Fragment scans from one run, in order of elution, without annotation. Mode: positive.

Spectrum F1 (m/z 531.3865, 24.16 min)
531.3863:999 529.5571:50 529.4052:52 486.4094:46 472.3970:30 462.4111:35 460.2750:54 458.3759:33 398.2171:52 377.3012:35 349.1838:39 302.1949:46 290.1854:50 261.2436:68 249.1094:39 248.1454:70 238.1559:48 235.1348:44 226.9497:187 222.1297:63 203.0877:85 200.1443:65 193.0640:33 193.0165:39 174.9384:52 158.9628:124 120.9860:50 101.0695:46 90.9774:98 89.0600:57

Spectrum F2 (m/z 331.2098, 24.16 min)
331.2094:999 299.1446:63 274.1733:63 273.1273:51 273.1125:58 217.0874:63 207.1389:61 174.1286:46 172.1080:99 168.0732:129 158.0954:92 135.1183:102 134.0952:51 124.1197:104 111.0445:85 110.1078:75 98.9832:85 74.0943:102

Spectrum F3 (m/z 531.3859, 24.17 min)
531.3851:999 529.4626:59 529.4402:38 492.4393:26 456.5562:22 445.2518:26 429.2274:38 404.3228:26 402.3172:35 390.3161:31 389.3036:33 349.2677:29 346.2538:22 329.1970:25 321.2613:46 315.0462:22 303.1469:54 301.1639:25 277.1399:37 256.2064:33 252.1714:35 237.1513:24 226.9506:52 226.1627:42 212.1430:40 195.1058:21 192.9808:48 178.9640:41 158.9650:60 135.1042:38 135.0054:37 122.9607:32 109.1020:44 107.0868:54 105.0678:53 90.9773:328

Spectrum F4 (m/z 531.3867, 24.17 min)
531.3863:999 529.4652:122 529.4048:46 515.3537:58 501.4321:44 500.4170:46 473.4161:96 471.2285:52 414.2650:68 398.2140:56 381.2533:48 371.2585:66 351.1821:66 348.2693:58 320.2507:52 306.2186:76 294.9411:34 278.1964:46 277.1805:52 270.2217:44 264.1706:136 255.1941:48 252.1736:70 252.1364:46 222.1252:66 211.1365:46 198.1295:38 185.0696:88 179.0856:48 158.0963:72 133.0898:66 120.0875:80 106.9495:68 101.0698:40 90.9762:146 89.0614:44

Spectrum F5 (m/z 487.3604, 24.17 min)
487.3597:999 485.3477:26 458.3703:28 457.7508:18 445.3445:58 430.3687:45 413.2671:24 372.2685:45 370.2353:30 350.2314:37 348.2685:31 332.2412:37 326.1277:26 291.1197:21 250.1617:37 239.2026:24 236.1434:49 226.9521:110 216.9248:62 214.9942:26 194.1148:187 194.0843:34 189.0566:49 165.1107:119 158.1563:22 156.9550:41 147.9999:46 145.9626:22 94.0260:34 90.9769:47 81.0188:58 80.9470:100

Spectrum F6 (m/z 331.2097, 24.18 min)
331.2092:999 316.1913:41 301.1615:41 287.1260:35 274.1632:51 272.1292:51 258.1239:41 219.1012:39 211.1350:42 194.1194:46 172.1098:49 171.1042:60 145.0919:137 121.0996:65 119.0703:33 95.0885:62 84.9612:55

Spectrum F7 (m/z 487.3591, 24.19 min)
487.3610:999 485.4944:27 447.3608:31 386.2918:34 358.3434:36 351.2084:27 350.2288:50 347.2584:31 347.2263:37 318.2166:27 301.1607:30 285.0712:32 267.1915:24 262.1581:31 246.1397:35 236.1457:37 226.9511:123 219.1028:23 217.0086:25 216.9236:38 210.1129:30 194.1158:175 193.1054:23 178.0512:23 174.1289:32 166.1222:44 165.1097:35 163.0569:43 158.9637:123 156.1390:25 150.0925:34 108.0411:63 95.0336:37 93.0592:28 90.9767:87 81.0183:80

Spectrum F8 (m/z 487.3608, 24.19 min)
487.3602:999 485.3153:38 470.3853:37 447.3566:33 429.3352:33 401.3970:33 385.2205:46 319.2224:22 306.2272:37 304.2081:20 292.2070:21 275.1676:39 265.9610:31 264.1741:21 252.1691:31 232.0975:35 227.9495:22 226.9526:87 210.1098:71 203.1701:22 194.1144:167 189.1019:21 165.1176:33 164.1044:32 149.0198:29 145.9651:27 144.0828:35 133.0248:42 95.0345:33 90.9782:70 81.0183:42 80.9479:61

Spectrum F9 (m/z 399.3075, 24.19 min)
399.3081:999 370.3105:71 357.1994:39 331.1821:49 258.1510:41 194.1204:100 183.0354:49 182.1113:51 181.1046:45 170.0949:100 168.0698:61 167.1078:37 166.1181:47 166.0824:71 165.1137:71 158.0980:55 123.1176:51 120.9684:91 95.0853:43 94.0249:108 90.9785:53 81.0704:83 81.0178:97 59.0594:67

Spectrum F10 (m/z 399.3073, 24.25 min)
399.3085:999 355.0613:40 236.1292:38 226.9576:84 210.1115:43 202.1455:33 194.1143:121 189.1102:55 175.1354:57 175.0353:50 110.1052:64 108.0460:64 102.0739:41 101.0697:57 98.9821:52 95.0866:59 95.0320:72 81.0178:315 74.0973:76 71.0885:62 62.9906:105

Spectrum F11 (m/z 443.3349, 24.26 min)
443.3336:999 441.4248:49 425.2890:33 410.2720:32 400.1924:42 379.2204:18 309.1298:37 255.0984:26 239.0298:26 238.9538:25 222.1245:32 194.1064:26 191.1413:30 171.0032:38 123.1195:38 117.0911:30 103.1297:64 95.0870:47 93.0716:33 93.0565:42

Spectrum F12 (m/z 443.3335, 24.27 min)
443.3369:999 427.4138:36 399.1839:34 346.2517:54 294.2226:61 274.1604:48 251.0904:66 246.1105:43 223.0948:50 217.0229:30 216.1187:82 211.1319:46 209.1156:64 182.0986:68 170.9744:32 158.9640:114 142.0978:71 140.0706:37 102.1261:87 101.0704:105

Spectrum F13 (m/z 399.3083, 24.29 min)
399.3075:999 380.3224:90 353.1645:30 296.1505:36 282.1334:34 275.1548:36 272.1452:44 263.0847:56 258.1410:68 210.1114:72 194.1149:46 189.1035:64 181.1372:36 165.1116:74 146.0939:34 122.0573:42 111.0092:70 103.1358:90 97.1014:64 94.0276:66 90.9798:82 83.0869:90 81.0168:72 69.0451:90 57.0702:100

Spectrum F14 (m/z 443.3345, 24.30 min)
443.3334:999 412.2984:16 403.2997:31 387.1924:41 377.1601:16 371.2568:26 370.2305:31 361.2597:23 305.1126:27 275.1130:38 244.1670:49 226.1578:37 213.0630:31 198.1292:54 174.1365:29 146.1523:42 109.1025:39 90.9819:22

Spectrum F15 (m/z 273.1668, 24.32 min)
273.1668:999 172.9894:40 172.0878:32 159.0725:64 146.0600:48 144.9804:40 144.0809:50 119.0063:54

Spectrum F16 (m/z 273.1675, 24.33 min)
273.1689:999 175.0625:103 145.9760:67 143.0739:45 62.9291:94

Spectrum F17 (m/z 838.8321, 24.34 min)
837.1850:63 837.0741:175 836.7928:84 836.6556:98 836.5732:192 836.5353:49 746.4580:44 636.4715:94 619.4008:49 611.4160:82 596.0024:96 535.4297:40 505.4570:70 498.8937:56 431.9502:49 431.9164:65 430.9140:276 418.2014:65 370.3510:44 363.8104:56 362.9248:353 352.1940:40 294.9363:283 243.0060:56 241.0424:68 227.9515:61 226.9517:919 226.1577:47 205.0426:68 194.9998:82 158.9652:117 157.0981:72 156.9537:140 98.0964:72 94.0265:94 90.9770:999

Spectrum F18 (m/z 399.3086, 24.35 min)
399.3081:999 371.1094:25 287.2484:44 275.1708:54 269.0717:48 246.0888:43 244.1280:35 199.1301:41 194.1172:38 166.0604:61 165.1102:123 151.0377:35 109.0451:40 108.0411:35 101.0723:72 98.1071:74 90.9753:61 86.0091:46 81.0169:66

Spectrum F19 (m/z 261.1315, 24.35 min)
261.1302:999 204.0988:92 188.0708:95 156.0613:74 147.0751:42 146.0578:116 133.0932:71 111.0394:119 65.0377:100

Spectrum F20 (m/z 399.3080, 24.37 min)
399.3073:999 380.3369:28 369.2113:25 341.2795:30 327.1835:37 260.1392:57 242.1877:36 221.1240:23 217.1065:37 210.1108:40 195.0969:46 194.1190:29 165.1101:40 157.0750:57 150.1005:91 133.0882:50 129.9892:47 109.0443:30 101.0759:57 95.0349:47 94.0271:55 90.9785:30 88.0454:48 81.0180:117

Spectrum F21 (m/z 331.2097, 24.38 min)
331.2109:999 316.2127:41 315.1909:49 301.1686:77 300.1610:51 286.1443:72 285.1428:56 275.1473:54 232.1080:90 204.0317:92 174.1291:131 172.1100:113 171.1020:105 156.9532:67 156.0825:56 147.0824:54 120.0813:56 98.9835:82 73.0656:113

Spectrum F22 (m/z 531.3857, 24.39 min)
531.3846:999 529.5505:36 529.4570:49 529.3041:26 500.4253:22 490.4100:53 487.4095:21 486.4230:33 456.3528:25 432.3698:37 417.2444:56 416.1754:40 387.2914:30 376.2101:33 375.2884:32 336.2641:39 333.2425:49 315.1830:23 307.1412:50 304.2043:42 293.2075:41 292.2047:32 290.1934:34 258.9579:25 250.1574:25 222.1278:23 214.1588:44 212.1444:16 207.1071:44 158.9655:54 151.1466:47 132.0823:22 118.8581:16

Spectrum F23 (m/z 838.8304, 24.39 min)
837.0786:229 836.9389:105 836.7970:134 836.5751:296 807.5911:83 734.5035:48 734.4546:51 698.4663:80 696.6410:80 661.4428:83 590.4738:76 582.4930:86 498.9003:162 488.4273:86 430.9131:407 404.3330:45 364.9316:45 363.9323:115 362.9261:493 360.9145:80 288.1709:51 240.1653:70 234.1884:51 231.2130:137 228.2375:86 226.9502:569 197.1158:60 158.9640:255 156.9547:258 139.0710:60 132.0803:83 126.0671:67 95.0591:67 90.9772:999 81.0323:124 78.9552:99

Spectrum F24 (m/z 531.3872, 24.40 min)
531.3869:999 529.4655:45 522.2722:26 503.4375:41 503.3352:41 460.3987:48 459.2830:41 457.3638:41 416.3255:35 388.2994:36 379.3254:40 348.2724:31 346.1630:51 337.1598:48 327.0849:45 321.2411:58 304.8707:31 289.1807:40 278.1887:51 250.1594:45 234.1290:41 233.1207:53 226.9515:97 212.1422:51 199.0962:43 160.1057:58 159.1198:33 145.0251:36 134.0969:61 132.0805:45 121.0881:54 90.9777:33 72.0436:49

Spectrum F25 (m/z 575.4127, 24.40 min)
575.4140:999 573.5200:65 558.5013:37 508.2527:35 462.4055:26 461.4050:35 460.3945:48 446.3802:37 441.2960:26 434.2905:35 407.2527:22 393.2062:48 376.3000:43 371.0340:30 322.3107:22 308.1556:53 305.2075:41 287.1513:24 232.0936:57 211.0979:35 195.1249:27 174.1244:48 137.1043:64 134.0950:129

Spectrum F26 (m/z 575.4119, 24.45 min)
575.4132:999 573.5181:231 573.4506:54 573.4294:52 547.5034:47 533.4833:75 518.3320:49 516.4528:43 476.4275:38 475.4025:42 464.4323:59 380.3334:45 380.2365:43 364.2998:52 321.2519:40 320.2480:52 310.0866:49 306.2408:40 306.2221:45 305.1339:42 298.2504:40 292.2048:38 263.1584:38 228.1750:57 226.9486:106 213.1825:63 209.1180:40 202.1600:57 196.1490:50 186.1277:82 183.1175:40 159.1021:68 158.9624:54 158.0941:66 146.1074:68 87.0567:50

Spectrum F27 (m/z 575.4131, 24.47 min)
575.4135:999 573.5195:187 547.5000:53 544.4891:57 491.4419:47 464.4217:61 448.3952:57 434.3701:41 433.3604:65 414.2755:39 394.3428:39 381.3463:41 381.3299:59 366.3142:51 362.7028:87 322.2533:122 317.2058:53 310.2554:63 293.0922:55 279.1918:71 265.1094:55 249.1466:53 237.1097:69 228.1736:69 227.9532:49 214.1633:51 212.1425:69 182.1008:47 175.1348:47 166.0076:79 160.1104:77 159.1083:49 130.1621:59 124.9343:69 106.0647:65 104.9918:67

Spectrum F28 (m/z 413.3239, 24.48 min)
413.3224:999 371.2376:67 346.9741:44 344.2562:29 341.2125:36 328.2170:52 328.2024:59 301.1477:59 270.2149:50 204.0848:44 198.1286:54 170.0967:77 156.1396:73 134.0962:61 95.0690:77 93.0671:54 90.9772:48 55.0541:71

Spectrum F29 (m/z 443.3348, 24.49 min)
443.3324:999 313.1574:66 288.1792:37 274.1606:82 263.1410:47 231.1984:64 193.0708:37 190.0688:93 174.1346:33 173.0843:74 161.1209:53 101.0697:142 90.9755:70

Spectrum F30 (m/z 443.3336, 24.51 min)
443.3339:999 415.4249:29 402.2771:28 385.2555:45 276.1177:48 234.1254:83 184.9849:40 179.0689:52 173.0382:77 158.0933:50 140.0314:41 126.9780:70 123.0898:50 102.1278:53 69.0694:58 59.0643:77

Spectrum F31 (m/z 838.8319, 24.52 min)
837.0709:153 836.7939:39 836.7006:39 836.5814:54 810.6713:50 810.3291:78 801.1425:54 768.5416:50 740.8309:37 676.5988:56 644.4431:50 628.3931:50 621.4195:45 572.5139:39 548.2958:41 507.4088:56 497.2981:63 461.0483:43 460.3984:43 433.2552:35 430.9117:334 417.2027:84 399.1848:60 384.2184:41 362.9251:306 295.0130:50 294.9428:134 275.1606:32 226.9510:710 176.9755:84 174.1309:43 173.0936:73 159.9653:69 158.9643:138 156.9525:91 90.9764:999

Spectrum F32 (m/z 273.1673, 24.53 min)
273.1675:999 233.0369:70 216.1349:128 215.1266:79 204.0581:82 191.0052:112 172.9896:100 156.0995:106 131.9600:73 118.9740:158 95.0900:64

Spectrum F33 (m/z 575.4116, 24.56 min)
575.4129:999 573.5236:59 558.4864:59 535.3896:30 513.2752:30 495.3152:30 492.4615:27 472.2348:26 459.3837:42 448.3938:29 421.2770:29 408.3640:43 404.3255:34 388.2561:29 339.2845:36 326.2809:39 302.0100:37 294.2150:32 280.2036:52 276.1702:42 250.1788:56 227.1653:37 221.0430:46 210.1253:50 199.1299:46 194.1172:52 190.1204:43 186.1274:33 181.0869:39 170.0992:60 158.0979:40 133.0915:40 111.1171:39 101.0696:37 81.0693:34 59.0473:44

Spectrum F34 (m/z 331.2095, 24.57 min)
331.2099:999 299.1560:90 282.1370:36 279.2356:27 275.1549:61 273.1392:36 265.1051:42 260.2329:75 260.1299:65 258.1550:46 194.1168:69 158.1059:86 158.0928:76 157.0863:88 98.9841:115 90.9741:61 85.1004:36 62.9820:103

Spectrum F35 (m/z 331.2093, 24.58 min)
331.2105:999 302.1730:65 301.1750:86 285.1359:74 273.1340:72 265.1762:72 261.1490:66 197.1139:31 194.1176:51 173.1330:94 159.1022:80 158.0953:92 141.0692:45 129.9872:37

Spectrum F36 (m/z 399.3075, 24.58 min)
399.3081:999 366.2115:26 353.3237:37 330.1707:33 246.1284:42 210.0571:51 194.1132:72 174.1304:58 162.0177:26 121.1069:41 102.1340:60 94.0267:64 90.9770:42 81.0183:221 71.0844:44 59.0594:77

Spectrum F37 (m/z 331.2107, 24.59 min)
331.2085:999 315.1826:34 301.1691:28 300.1555:37 289.1555:63 285.1350:28 258.1267:94 240.2720:29 226.0922:26 210.1267:44 205.1010:78 175.1388:26 173.0715:46 171.1064:116 159.1020:59 158.0961:309 132.9850:59 129.9873:78

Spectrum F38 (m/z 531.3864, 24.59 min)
531.3878:999 502.4382:32 475.4090:47 474.4112:38 460.3014:32 454.5220:26 418.3506:25 375.2748:31 337.7487:45 327.0061:31 290.1908:22 250.1516:48 226.9629:48 223.0176:35 203.0874:40 202.9879:38 191.0771:72 160.1151:21 95.0870:32 90.9762:145

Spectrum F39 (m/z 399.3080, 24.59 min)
399.3073:999 343.1840:60 333.2758:55 333.1978:37 314.2369:46 237.1120:64 200.0868:32 194.1136:108 182.0991:89 181.0627:41 174.9906:44 150.0892:76 146.0970:44 131.0846:46 128.9504:76 102.0756:62 97.1023:57 94.0264:76 71.0850:60 70.0629:66 59.0595:64 55.0557:66

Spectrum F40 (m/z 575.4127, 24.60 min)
575.4125:999 573.4218:58 551.0369:39 517.3409:72 516.4535:43 478.1953:41 474.4100:68 459.3604:74 436.3975:49 434.2916:47 419.3412:45 418.3491:39 407.3468:35 392.3306:80 380.3308:49 348.2656:41 320.2386:54 302.1006:51 294.2205:62 280.2034:84 253.1831:37 245.0355:80 243.9317:62 236.9720:64 236.1455:62 231.1966:93 222.1281:82 212.1444:80 210.1250:58 196.1119:80 196.0677:45 195.1030:66 187.1346:64 174.1284:64 170.0968:47 87.0543:62

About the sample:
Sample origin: Pseudomonas aeruginosa
MS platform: timsTOF Pro
Preparation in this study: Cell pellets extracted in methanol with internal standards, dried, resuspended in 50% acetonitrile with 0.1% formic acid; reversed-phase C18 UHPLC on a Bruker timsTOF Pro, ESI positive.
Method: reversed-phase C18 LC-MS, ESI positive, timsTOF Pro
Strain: isolate F1959
Medium: LB medium
Material: bacterial cell pellet
Time: grown to OD600 about 2
Extract: methanol
Dataset: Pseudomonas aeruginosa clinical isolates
